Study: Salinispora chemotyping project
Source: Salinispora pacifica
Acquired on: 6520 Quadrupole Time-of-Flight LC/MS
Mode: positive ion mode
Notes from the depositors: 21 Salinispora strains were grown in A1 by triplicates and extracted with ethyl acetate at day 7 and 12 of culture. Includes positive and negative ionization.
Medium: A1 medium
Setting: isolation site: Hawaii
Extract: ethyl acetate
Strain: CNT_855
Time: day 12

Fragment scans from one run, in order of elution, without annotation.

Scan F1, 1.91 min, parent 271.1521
M/Z  Rel. Int.
163.076  8
165.058  15
165.088  100
165.144  4
165.970  1
166.087  22
194.184  1
195.098  40
195.165  2
196.098  11
209.115  9
213.160  6
213.189  1
241.141  12

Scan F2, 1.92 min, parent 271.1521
M/Z  Rel. Int.
100.078  7
163.069  6
165.088  100
165.142  2
165.185  2
166.091  13
166.107  4
166.189  1
195.095  16
241.140  10

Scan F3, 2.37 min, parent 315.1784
M/Z  Rel. Int.
126.063  40
163.071  100
163.109  7
165.088  18
177.088  35
198.140  21
198.166  5

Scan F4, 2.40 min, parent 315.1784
M/Z  Rel. Int.
162.150  6
163.072  100
163.130  1
163.206  2
164.075  8
164.097  2
177.092  13
178.089  2
181.927  2
207.097  8
207.813  2
209.114  27
209.195  2
226.986  2

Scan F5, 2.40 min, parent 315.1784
M/Z  Rel. Int.
134.045  14
163.076  46
163.228  18
177.089  100
185.417  4

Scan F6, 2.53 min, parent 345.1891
M/Z  Rel. Int.
163.071  100
164.070  4
177.085  44
177.144  4
207.099  83
208.019  6
239.127  32
241.146  4
269.127  5
300.129  13
302.137  7
302.151  4
328.372  5
345.186  15

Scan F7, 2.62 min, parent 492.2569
M/Z  Rel. Int.
123.077  8
130.064  8
130.915  5
132.078  36
144.082  8
165.089  100
166.053  5
172.078  11
181.119  4
195.064  10
195.098  48
196.094  11
202.084  13
209.110  11

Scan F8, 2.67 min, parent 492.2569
M/Z  Rel. Int.
165.090  17
195.101  100
195.165  4
196.097  8
202.084  35
209.246  13
271.152  33
354.166  33
384.163  25
384.183  14
389.823  10
396.178  13
398.191  15
456.195  17

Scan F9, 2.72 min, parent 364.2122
M/Z  Rel. Int.
117.069  100
117.151  19
145.042  33
145.064  45
164.079  5

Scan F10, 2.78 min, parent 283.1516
M/Z  Rel. Int.
129.890  6
148.060  19
177.088  100
269.263  6

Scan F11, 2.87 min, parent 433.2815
M/Z  Rel. Int.
156.112  26
260.162  4
260.177  1
278.168  2
279.173  3
370.245  2
398.249  3
415.269  1
416.255  7
417.260  4
430.719  2
431.305  1
431.658  1
433.282  100

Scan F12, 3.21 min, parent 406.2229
M/Z  Rel. Int.
128.071  87
128.119  3
145.859  3
146.081  100
193.943  7
196.912  9
208.099  19
224.216  3
359.180  7

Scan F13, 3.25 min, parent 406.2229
M/Z  Rel. Int.
146.084  100
146.141  8
207.092  44
207.121  14
242.847  12
250.083  8

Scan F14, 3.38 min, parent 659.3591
M/Z  Rel. Int.
121.059  8
163.073  13
176.218  2
177.088  29
177.120  5
177.157  3
206.046  4
206.256  6
207.099  100
207.165  3
208.100  14
253.297  8
283.150  15
330.191  10

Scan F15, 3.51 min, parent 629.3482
M/Z  Rel. Int.
177.089  4
207.101  15
282.104  2
283.151  74
283.240  6
314.129  5
315.180  100
315.261  2
315.332  1
315.685  3
316.171  4
629.340  16

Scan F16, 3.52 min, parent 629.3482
M/Z  Rel. Int.
177.088  11
207.098  35
207.141  3
208.094  3
255.278  3
283.151  100
283.228  4
283.252  2
284.155  10
284.936  3
286.783  2
315.160  3
316.180  4
501.682  3

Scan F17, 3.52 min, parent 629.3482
M/Z  Rel. Int.
177.088  100
177.127  4
205.917  3
207.100  86
207.136  6
207.172  1
208.099  5
253.142  11
253.183  1
283.146  13
533.245  1

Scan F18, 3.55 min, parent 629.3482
M/Z  Rel. Int.
177.087  85
177.144  5
207.099  100
207.166  3
207.201  15
207.853  7
218.918  4
251.992  6
253.139  15

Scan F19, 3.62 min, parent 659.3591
M/Z  Rel. Int.
177.086  5
207.097  13
283.095  15
283.151  100
283.276  6
315.184  46
316.180  32
345.190  69
346.191  15
359.206  19
469.120  8
474.146  6
655.997  8
659.354  25

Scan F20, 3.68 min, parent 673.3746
M/Z  Rel. Int.
177.087  24
207.093  8
207.196  9
208.104  8
253.147  3
283.152  53
283.193  4
329.193  6
359.205  94
360.201  15
360.280  5
670.388  6
673.371  100

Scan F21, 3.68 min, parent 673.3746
M/Z  Rel. Int.
177.087  36
177.111  7
178.090  11
207.097  45
208.086  3
283.150  100
283.211  4
283.267  2
283.894  5
284.143  12
284.959  4
359.201  57
360.201  7
360.226  10

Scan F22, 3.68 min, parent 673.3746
M/Z  Rel. Int.
177.088  88
177.144  2
177.177  2
178.091  19
207.074  14
207.099  100
208.102  4
253.135  13
253.169  2
283.151  9
329.193  7
330.305  3
361.278  11
361.296  5

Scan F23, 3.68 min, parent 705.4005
M/Z  Rel. Int.
177.080  10
207.099  38
283.150  19
324.870  4
330.191  4
359.199  20
359.230  8
359.785  4
360.162  7
360.204  5
673.374  100
673.481  4
673.599  4
674.375  38

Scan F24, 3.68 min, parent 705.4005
M/Z  Rel. Int.
177.083  6
207.062  13
207.098  19
239.124  3
283.149  100
283.202  4
283.234  3
283.759  2
329.191  8
359.201  47
360.069  2
360.206  2
673.374  13
673.835  2

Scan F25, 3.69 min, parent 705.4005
M/Z  Rel. Int.
177.088  71
177.119  8
178.087  18
205.871  8
207.028  5
207.064  14
207.098  100
207.887  3
208.096  14
283.151  84
284.153  4
327.389  2
329.195  16
330.198  6

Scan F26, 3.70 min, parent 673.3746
M/Z  Rel. Int.
207.094  5
207.226  2
283.151  23
283.182  4
329.193  13
329.223  5
359.205  33
360.209  11
673.371  100

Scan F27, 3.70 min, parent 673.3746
M/Z  Rel. Int.
177.086  6
205.966  2
205.986  2
207.097  59
253.142  2
283.152  100
283.229  1
284.156  9
329.200  6
359.201  34
359.244  3
359.341  2
360.208  3

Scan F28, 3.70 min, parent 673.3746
M/Z  Rel. Int.
176.075  2
177.088  100
178.113  1
206.131  2
207.098  91
207.181  1
207.871  3
209.109  9
209.184  1
283.152  32
283.199  2
329.155  3
329.199  5
578.121  3

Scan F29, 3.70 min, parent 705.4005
M/Z  Rel. Int.
177.087  7
283.151  22
359.201  17
359.325  3
627.343  2
628.067  7
673.281  2
673.373  100
673.502  3
673.675  5
674.089  4
674.254  4
674.690  2
705.397  3

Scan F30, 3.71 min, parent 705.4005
M/Z  Rel. Int.
177.092  27
207.099  17
283.107  9
283.153  100
283.205  5
356.719  6
357.175  3
358.292  5
359.202  36
359.869  3
360.194  3
568.329  7
673.374  16
674.385  5

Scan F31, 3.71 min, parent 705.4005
M/Z  Rel. Int.
177.086  100
177.147  3
207.053  8
207.100  100
207.166  6
208.092  26
208.135  3
253.137  17
253.174  2
283.155  7
284.160  5
644.135  4

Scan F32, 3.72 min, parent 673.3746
M/Z  Rel. Int.
207.096  14
283.148  39
359.205  72
671.133  3
673.370  100

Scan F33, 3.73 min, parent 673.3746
M/Z  Rel. Int.
176.078  7
176.149  4
177.088  64
206.236  3
207.058  23
207.097  100
221.109  6
283.153  18
283.183  3
329.181  12

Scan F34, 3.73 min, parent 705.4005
M/Z  Rel. Int.
207.102  22
282.765  4
283.150  29
283.193  5
284.150  5
359.194  29
360.204  10
669.226  3
673.376  100
673.481  3
674.336  11
674.375  12
674.476  8
675.629  4

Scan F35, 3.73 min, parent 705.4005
M/Z  Rel. Int.
207.095  33
283.152  100
283.211  4
359.165  3
359.199  23
359.369  2
360.135  2
673.689  2

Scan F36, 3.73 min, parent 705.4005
M/Z  Rel. Int.
177.088  66
178.088  3
193.990  3
205.897  2
205.976  5
207.099  100
207.166  3
207.201  3
283.148  86
284.155  14
284.174  6
445.012  2
663.800  2

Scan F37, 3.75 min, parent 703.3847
M/Z  Rel. Int.
117.090  8
177.087  28
177.125  3
207.049  4
207.098  49
223.126  10
253.138  11
283.150  100
284.994  2
329.192  24
330.197  7
359.204  38
360.206  7
360.321  8

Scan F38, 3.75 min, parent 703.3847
M/Z  Rel. Int.
176.218  3
177.088  73
177.218  7
178.154  2
207.011  5
207.099  100
207.146  6
253.130  17
283.151  36
283.190  9
283.750  10
284.771  5

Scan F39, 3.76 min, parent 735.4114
M/Z  Rel. Int.
283.154  15
284.153  6
313.161  9
359.211  26
359.805  4
673.354  7
674.417  3
674.598  3
699.068  4
700.080  3
703.382  100
703.916  3
704.379  13
705.541  4

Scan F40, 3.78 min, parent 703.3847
M/Z  Rel. Int.
142.031  1
207.096  3
282.279  3
283.153  33
283.188  4
283.340  1
283.698  5
299.712  2
329.184  5
359.202  30
359.247  3
389.210  4
703.387  100

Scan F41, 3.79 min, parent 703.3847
M/Z  Rel. Int.
177.092  47
207.097  56
207.131  10
254.151  10
283.152  100
284.144  28
284.190  4
329.190  17
329.221  4
359.203  61
360.208  15
360.299  5
636.009  4
703.378  41

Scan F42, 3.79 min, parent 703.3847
M/Z  Rel. Int.
177.085  100
177.134  9
207.096  99
253.141  28
283.144  30
283.185  8

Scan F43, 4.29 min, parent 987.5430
M/Z  Rel. Int.
313.164  13
353.693  4
359.203  5
457.429  3
597.208  5
597.322  67
598.318  12
598.356  3
598.509  4
644.418  3
673.374  13
674.371  4
981.483  7
987.536  100

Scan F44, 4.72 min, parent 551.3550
M/Z  Rel. Int.
210.869  3
213.098  1
236.077  2
263.295  1
365.098  1
461.225  6
461.281  1
547.970  2
548.100  1
548.419  1
548.531  1
551.354  100

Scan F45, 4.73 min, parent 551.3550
M/Z  Rel. Int.
114.940  1
147.815  1
171.061  13
184.102  5
186.084  4
259.105  2
287.136  6
425.213  4
465.241  5
465.284  2
549.735  2
551.354  100

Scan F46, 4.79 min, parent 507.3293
M/Z  Rel. Int.
112.047  16
112.070  4
113.058  25
134.902  3
142.055  24
147.060  7
171.061  15
184.110  9
230.734  3
244.126  10
248.271  3
382.120  10
421.213  5
507.327  100

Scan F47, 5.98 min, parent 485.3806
M/Z  Rel. Int.
101.727  4
106.297  4
134.979  7
194.398  8
485.383  100

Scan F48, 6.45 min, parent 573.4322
M/Z  Rel. Int.
120.111  3
133.082  16
175.942  3
177.087  100
177.190  3
193.117  13
207.092  19
225.192  3
229.800  3
253.137  12
269.171  4
285.165  4
293.134  3
349.166  16

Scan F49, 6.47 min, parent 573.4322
M/Z  Rel. Int.
133.085  14
177.085  75
207.100  67
253.154  36
283.149  64
329.190  100
329.225  11
359.205  75
361.100  10
439.247  46
465.355  50
538.137  11
541.406  90
542.406  53

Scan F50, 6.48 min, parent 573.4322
M/Z  Rel. Int.
166.087  100
177.086  98
207.096  91
207.122  12
253.142  53
283.146  81
329.188  84
329.237  10
330.697  11
465.346  67
465.366  50
511.389  10
541.378  61
542.421  16

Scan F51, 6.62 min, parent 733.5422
M/Z  Rel. Int.
216.833  2
361.728  4
409.334  3
457.295  5
532.458  2
569.826  2
581.548  2
582.622  2
587.496  2
654.972  2
669.442  2
729.796  2
730.210  7
733.538  100

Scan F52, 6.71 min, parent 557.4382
M/Z  Rel. Int.
197.192  2
243.947  2
395.264  6
555.662  4
557.437  100

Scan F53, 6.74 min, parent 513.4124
M/Z  Rel. Int.
166.804  2
177.960  1
290.205  3
513.414  100
